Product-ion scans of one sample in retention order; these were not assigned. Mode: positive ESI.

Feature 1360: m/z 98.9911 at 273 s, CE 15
61.175 (999), 94.223 (232)

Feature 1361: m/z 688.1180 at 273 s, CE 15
88.038 (33), 136.076 (226), 175.070 (48), 243.122 (107), 261.134 (999), 262.138 (174), 313.821 (42), 348.067 (341), 349.073 (41), 688.116 (116)

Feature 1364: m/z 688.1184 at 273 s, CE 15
69.084 (35), 132.060 (50), 136.078 (430), 141.077 (36), 159.071 (71), 224.138 (46), 240.886 (47), 243.125 (83), 254.048 (41), 261.133 (999), 262.138 (181), 263.127 (51), 348.070 (95), 349.069 (61), 425.027 (36), 688.118 (135)

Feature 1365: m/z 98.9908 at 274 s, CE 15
63.056 (999)

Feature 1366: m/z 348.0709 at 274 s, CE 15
136.076 (999), 185.927 (94), 213.122 (134), 246.952 (75), 286.055 (403), 305.380 (104), 322.011 (482)

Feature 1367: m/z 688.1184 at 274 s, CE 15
88.037 (33), 132.061 (82), 136.077 (334), 159.073 (89), 184.112 (43), 261.135 (999), 262.138 (87), 263.129 (38), 348.068 (211), 348.079 (31), 349.071 (50), 688.119 (159)

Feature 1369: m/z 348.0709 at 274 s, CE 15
54.966 (205), 136.073 (665), 136.078 (999), 155.900 (411)

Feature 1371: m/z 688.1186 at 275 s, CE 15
75.943 (51), 115.066 (41), 136.076 (395), 136.080 (149), 184.111 (42), 210.066 (47), 231.123 (33), 243.126 (74), 261.134 (999), 262.139 (31), 297.323 (31), 348.070 (323), 365.058 (47), 428.033 (40), 430.034 (34), 688.117 (142)

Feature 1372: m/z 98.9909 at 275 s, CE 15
56.999 (999)

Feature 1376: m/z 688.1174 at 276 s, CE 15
72.059 (53), 91.863 (44), 136.075 (173), 137.074 (34), 159.070 (43), 184.107 (57), 244.127 (30), 261.133 (999), 262.136 (119), 336.000 (37), 348.068 (77), 348.074 (41), 428.023 (32), 688.121 (51)

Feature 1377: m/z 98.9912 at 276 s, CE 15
54.964 (999), 84.947 (692), 95.452 (672)

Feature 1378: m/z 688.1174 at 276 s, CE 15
132.063 (62), 136.073 (35), 136.078 (160), 137.080 (34), 175.066 (41), 190.014 (31), 261.134 (999), 262.135 (81), 348.068 (137), 349.069 (38), 368.011 (36), 381.290 (31), 688.109 (54), 688.123 (67)

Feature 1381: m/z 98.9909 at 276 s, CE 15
51.298 (715), 62.579 (999), 72.313 (999), 74.471 (945), 77.400 (243), 79.482 (715), 90.429 (321)

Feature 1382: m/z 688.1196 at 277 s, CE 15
136.077 (179), 159.071 (37), 184.106 (54), 220.063 (32), 243.127 (67), 244.121 (30), 261.134 (999), 262.131 (48), 262.138 (89), 313.753 (39), 348.071 (104), 349.077 (49), 418.395 (30), 520.870 (45), 688.117 (126)

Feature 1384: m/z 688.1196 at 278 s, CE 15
93.046 (42), 136.076 (157), 136.080 (61), 142.099 (52), 159.075 (52), 175.067 (33), 243.121 (32), 261.133 (999), 262.136 (93), 263.133 (160), 341.098 (32), 342.086 (39), 348.064 (128), 348.071 (58), 555.452 (52), 688.109 (51), 688.124 (74)

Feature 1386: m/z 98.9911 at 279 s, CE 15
61.026 (999), 64.894 (258), 80.065 (369), 81.096 (640)

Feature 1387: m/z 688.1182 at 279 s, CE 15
99.071 (99), 136.076 (290), 142.099 (56), 156.064 (93), 159.073 (60), 196.970 (60), 243.127 (69), 246.130 (95), 261.134 (999), 262.132 (61), 262.141 (110), 304.960 (50), 348.065 (205), 348.075 (55), 428.032 (120), 488.887 (60), 688.111 (48), 688.126 (79)

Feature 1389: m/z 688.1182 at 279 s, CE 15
72.060 (65), 114.050 (41), 130.103 (41), 133.001 (147), 136.075 (303), 159.070 (61), 161.066 (59), 175.068 (37), 243.126 (190), 261.134 (999), 262.135 (155), 262.147 (46), 263.129 (49), 296.188 (65), 332.244 (46), 348.055 (34), 348.072 (104), 407.047 (49)

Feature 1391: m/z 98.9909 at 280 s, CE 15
54.174 (999), 54.990 (525), 62.678 (491), 64.199 (711), 68.283 (931), 76.771 (711)

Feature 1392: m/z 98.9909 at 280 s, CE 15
61.237 (341), 71.212 (999)

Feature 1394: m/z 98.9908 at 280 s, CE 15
63.631 (329), 84.742 (463), 87.297 (999), 89.979 (402)

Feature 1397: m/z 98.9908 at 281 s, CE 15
59.851 (799), 83.402 (999), 94.415 (557)

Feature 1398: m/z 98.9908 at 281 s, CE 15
56.032 (599), 76.326 (999), 82.853 (566), 89.958 (999)

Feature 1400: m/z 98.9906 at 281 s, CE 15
51.112 (873), 57.140 (616), 60.779 (702), 67.467 (639), 70.811 (341), 87.646 (999), 88.598 (426)

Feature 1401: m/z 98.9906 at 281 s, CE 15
92.971 (440), 94.435 (999)

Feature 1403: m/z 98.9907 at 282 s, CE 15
52.075 (677), 69.060 (274), 70.926 (999), 73.978 (483)

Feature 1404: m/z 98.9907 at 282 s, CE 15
50.981 (999)

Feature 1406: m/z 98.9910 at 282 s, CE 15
58.520 (276), 92.983 (106), 93.982 (999)

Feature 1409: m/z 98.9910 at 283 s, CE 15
52.326 (118), 54.232 (91), 54.766 (187), 63.994 (216), 65.954 (91), 68.248 (181), 68.537 (227), 68.548 (125), 81.404 (999), 92.291 (284), 94.180 (375)

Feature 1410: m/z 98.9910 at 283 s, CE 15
52.105 (323), 65.674 (632), 83.935 (999), 90.042 (294)

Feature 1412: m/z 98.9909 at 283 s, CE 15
61.651 (999), 64.168 (725), 66.143 (431), 68.301 (274), 79.544 (999), 81.223 (529), 83.261 (274), 91.185 (407), 96.618 (294)

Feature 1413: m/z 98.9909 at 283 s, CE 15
52.082 (261), 80.884 (430), 81.627 (999)

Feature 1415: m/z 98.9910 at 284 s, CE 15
52.342 (361), 56.781 (999), 58.487 (639), 66.695 (250), 68.229 (583), 70.010 (264), 74.571 (569), 78.802 (541), 79.713 (611), 80.222 (569), 83.218 (256), 86.230 (250), 92.196 (278)

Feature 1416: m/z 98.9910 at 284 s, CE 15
71.490 (471), 77.235 (999)

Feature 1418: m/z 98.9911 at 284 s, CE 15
54.579 (507), 57.094 (999), 60.320 (611), 68.497 (403), 71.868 (462), 73.221 (642), 85.224 (403)

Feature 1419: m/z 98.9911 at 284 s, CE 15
60.910 (999), 68.322 (385)

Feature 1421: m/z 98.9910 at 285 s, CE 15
51.542 (258), 54.811 (378), 60.318 (736), 60.700 (443), 65.526 (999), 78.960 (275), 96.031 (858)

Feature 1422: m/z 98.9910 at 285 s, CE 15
85.808 (999), 89.725 (320)

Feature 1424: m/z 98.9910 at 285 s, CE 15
76.890 (355), 81.918 (999), 89.965 (489), 90.100 (340)

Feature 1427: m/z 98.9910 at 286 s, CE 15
52.723 (333), 53.811 (439), 57.293 (999), 67.023 (583), 67.976 (274), 69.207 (199), 74.852 (857), 75.147 (512), 77.983 (262), 82.614 (452)

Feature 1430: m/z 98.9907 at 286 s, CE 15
54.704 (368), 60.994 (999), 66.358 (842), 76.600 (411), 82.062 (294), 85.564 (431), 92.050 (920), 95.578 (783)

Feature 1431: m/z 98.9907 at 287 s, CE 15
63.247 (313), 82.435 (529), 82.664 (999), 96.295 (529)

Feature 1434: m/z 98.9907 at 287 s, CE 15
70.206 (679), 73.244 (861), 79.225 (999)

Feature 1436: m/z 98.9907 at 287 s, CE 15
92.014 (999)

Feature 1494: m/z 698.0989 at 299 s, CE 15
136.076 (999), 148.073 (81), 205.939 (136), 213.134 (136), 234.084 (80), 238.786 (88), 250.101 (401), 250.106 (126), 251.103 (67), 348.067 (343), 421.127 (90), 428.029 (364), 439.140 (139), 440.137 (122), 450.005 (101), 519.208 (194), 540.160 (80), 686.455 (73)

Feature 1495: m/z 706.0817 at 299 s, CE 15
136.078 (999), 137.073 (161), 200.942 (108), 216.041 (95), 250.104 (274), 281.127 (122), 296.961 (145), 348.072 (310), 428.025 (106), 431.139 (85), 535.581 (100), 538.067 (92), 541.071 (100), 548.205 (185), 581.556 (97), 637.104 (134), 637.120 (182), 706.081 (173)

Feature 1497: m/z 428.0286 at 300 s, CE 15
69.049 (190), 75.068 (43), 117.083 (118), 119.050 (46), 136.076 (999), 136.121 (86), 137.079 (146), 176.789 (138), 204.098 (57), 221.881 (138), 327.699 (55), 348.063 (72), 362.344 (46), 411.173 (40)

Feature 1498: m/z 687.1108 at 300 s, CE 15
136.077 (999), 137.079 (45), 175.070 (41), 250.104 (41), 259.118 (324), 260.127 (101), 261.136 (64), 339.076 (51), 348.069 (291), 390.148 (42), 407.172 (56), 417.156 (290), 428.028 (363), 519.211 (465), 520.216 (113), 521.216 (55), 599.170 (139), 687.112 (63)

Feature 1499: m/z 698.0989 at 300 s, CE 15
136.076 (999), 136.079 (561), 137.082 (211), 142.100 (141), 200.945 (240), 250.101 (412), 348.067 (647), 428.026 (189), 429.083 (168), 439.133 (249), 449.999 (171), 519.087 (291), 519.211 (121), 527.242 (213), 542.194 (293), 621.136 (222), 621.153 (300), 698.105 (150)

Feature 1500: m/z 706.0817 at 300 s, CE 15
136.076 (999), 250.101 (131), 297.063 (134), 347.071 (89), 348.071 (182), 412.327 (98), 428.024 (235), 429.527 (89), 439.134 (92), 468.486 (131), 512.084 (110), 535.051 (188), 544.872 (86), 581.549 (108), 633.023 (138), 637.104 (144), 637.117 (118), 643.135 (85)

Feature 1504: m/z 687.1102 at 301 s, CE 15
119.051 (44), 136.076 (999), 137.080 (111), 184.110 (83), 213.134 (54), 250.101 (93), 259.119 (241), 260.124 (145), 261.135 (46), 348.071 (311), 417.156 (319), 428.029 (432), 463.156 (53), 512.075 (52), 519.212 (411), 520.217 (95), 599.160 (48), 599.174 (70)

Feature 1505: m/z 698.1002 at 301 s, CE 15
136.075 (999), 184.129 (111), 250.104 (119), 348.074 (99), 353.858 (95), 356.063 (87), 357.081 (108), 435.076 (148), 438.954 (100), 485.145 (105), 534.052 (89), 541.193 (256), 542.256 (103), 569.231 (154), 621.150 (242), 631.946 (94), 638.276 (135), 689.003 (85)

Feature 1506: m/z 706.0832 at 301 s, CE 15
136.076 (999), 224.891 (142), 250.102 (301), 348.072 (515), 385.048 (170), 428.026 (283), 428.033 (106), 471.919 (103), 487.568 (105), 508.049 (155), 535.055 (428), 549.091 (103), 572.120 (114), 585.671 (118), 637.119 (298), 666.594 (103), 673.628 (164), 706.078 (181)

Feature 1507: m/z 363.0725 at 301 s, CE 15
138.969 (105), 170.790 (122), 171.068 (999), 186.056 (300), 203.062 (255), 205.920 (105), 221.000 (111), 266.113 (117), 348.181 (155), 363.074 (921)

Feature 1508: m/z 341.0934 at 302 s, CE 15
67.071 (226), 96.096 (306), 98.999 (473), 124.091 (519), 136.078 (466), 137.073 (233), 158.036 (233), 165.041 (999), 166.097 (226), 192.056 (622), 210.067 (340), 219.917 (280), 243.123 (513), 247.108 (426), 264.073 (426), 288.130 (526), 291.141 (380), 323.085 (593)

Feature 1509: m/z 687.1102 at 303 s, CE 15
136.076 (999), 140.087 (52), 250.103 (66), 257.103 (53), 259.118 (225), 260.124 (221), 261.132 (127), 348.070 (408), 349.073 (86), 417.155 (197), 417.161 (81), 418.157 (77), 428.029 (555), 442.803 (80), 517.197 (49), 519.213 (421), 520.214 (135), 599.173 (65)

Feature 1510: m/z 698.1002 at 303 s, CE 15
97.044 (234), 136.075 (999), 137.081 (458), 158.856 (340), 181.110 (329), 216.997 (128), 250.100 (763), 259.121 (156), 296.950 (206), 319.228 (151), 384.083 (240), 407.171 (128), 441.131 (195), 509.105 (234), 517.203 (218), 621.146 (234), 642.694 (285), 653.458 (257)

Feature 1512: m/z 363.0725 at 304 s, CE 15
125.092 (202), 128.970 (84), 136.077 (185), 172.071 (331), 198.985 (303), 228.964 (438), 253.106 (359), 265.102 (79), 291.156 (129), 313.930 (999), 363.071 (286)

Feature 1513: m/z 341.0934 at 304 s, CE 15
68.066 (392), 69.084 (210), 84.098 (210), 98.999 (645), 99.002 (185), 114.052 (254), 124.089 (224), 138.067 (254), 164.062 (479), 171.122 (196), 192.052 (999), 193.042 (138), 193.051 (290), 196.953 (253), 197.945 (138), 225.107 (297), 260.962 (486), 264.070 (725)

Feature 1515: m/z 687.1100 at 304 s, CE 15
136.076 (999), 137.078 (72), 183.125 (75), 184.109 (60), 192.030 (60), 195.148 (60), 213.131 (96), 239.139 (63), 257.107 (83), 259.117 (257), 261.132 (97), 348.071 (259), 349.065 (84), 417.153 (181), 428.027 (175), 517.198 (78), 519.211 (332), 599.178 (87)

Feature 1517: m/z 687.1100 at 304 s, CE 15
136.077 (999), 250.102 (53), 259.117 (184), 260.125 (85), 261.138 (151), 332.064 (50), 348.068 (101), 389.167 (66), 407.170 (64), 417.154 (106), 428.024 (120), 428.031 (215), 429.031 (112), 454.555 (50), 517.199 (83), 519.214 (402), 520.221 (93), 678.492 (55)

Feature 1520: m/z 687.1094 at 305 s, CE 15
92.997 (58), 114.054 (61), 136.077 (999), 219.883 (61), 257.107 (123), 259.122 (98), 261.137 (150), 307.111 (123), 346.395 (53), 348.071 (226), 362.117 (61), 404.860 (207), 417.153 (76), 428.026 (368), 428.056 (69), 519.214 (275), 522.211 (55), 599.167 (197)

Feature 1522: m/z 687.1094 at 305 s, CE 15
136.076 (999), 173.050 (126), 213.133 (227), 252.064 (175), 259.118 (646), 260.128 (236), 261.123 (141), 261.136 (181), 348.065 (204), 348.075 (126), 390.145 (156), 407.171 (158), 417.153 (280), 428.031 (707), 518.203 (144), 519.213 (580), 520.213 (318), 600.161 (120)

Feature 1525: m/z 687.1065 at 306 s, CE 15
136.074 (464), 136.077 (934), 137.076 (286), 148.153 (242), 158.952 (268), 207.930 (261), 226.067 (261), 259.117 (419), 260.019 (286), 261.132 (701), 264.071 (239), 341.191 (525), 348.070 (760), 417.160 (744), 428.026 (869), 428.039 (284), 519.215 (999), 533.202 (481)

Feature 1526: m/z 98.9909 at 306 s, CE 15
80.098 (999)

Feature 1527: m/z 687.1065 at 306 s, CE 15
130.046 (197), 136.076 (999), 181.108 (97), 184.107 (79), 257.105 (174), 259.119 (97), 304.667 (106), 348.066 (105), 348.077 (138), 411.752 (202), 417.152 (403), 418.156 (161), 428.032 (152), 428.931 (90), 429.031 (130), 486.696 (163), 519.213 (117), 520.206 (81)

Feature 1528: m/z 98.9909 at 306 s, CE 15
71.503 (999), 79.514 (486)

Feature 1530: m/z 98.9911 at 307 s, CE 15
55.821 (367), 70.078 (170), 70.409 (162), 72.892 (279), 74.685 (225), 75.236 (171), 85.902 (135), 87.317 (999)

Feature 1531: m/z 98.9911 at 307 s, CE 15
77.944 (999), 96.103 (604)

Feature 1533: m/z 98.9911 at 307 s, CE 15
62.643 (999), 84.974 (775), 92.331 (475)

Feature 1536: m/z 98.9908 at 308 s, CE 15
55.893 (958), 74.105 (632), 85.054 (999), 94.908 (326)

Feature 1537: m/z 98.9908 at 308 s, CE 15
61.976 (615), 71.027 (999)

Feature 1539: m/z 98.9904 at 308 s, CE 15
53.449 (599), 56.138 (418), 58.678 (291), 71.747 (654), 74.743 (581), 74.969 (381), 75.564 (999), 81.023 (690), 83.524 (454), 90.964 (472), 94.382 (527), 96.576 (541)

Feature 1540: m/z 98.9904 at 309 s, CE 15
70.034 (799), 95.765 (999)

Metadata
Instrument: Waters SYNAPT G2-S
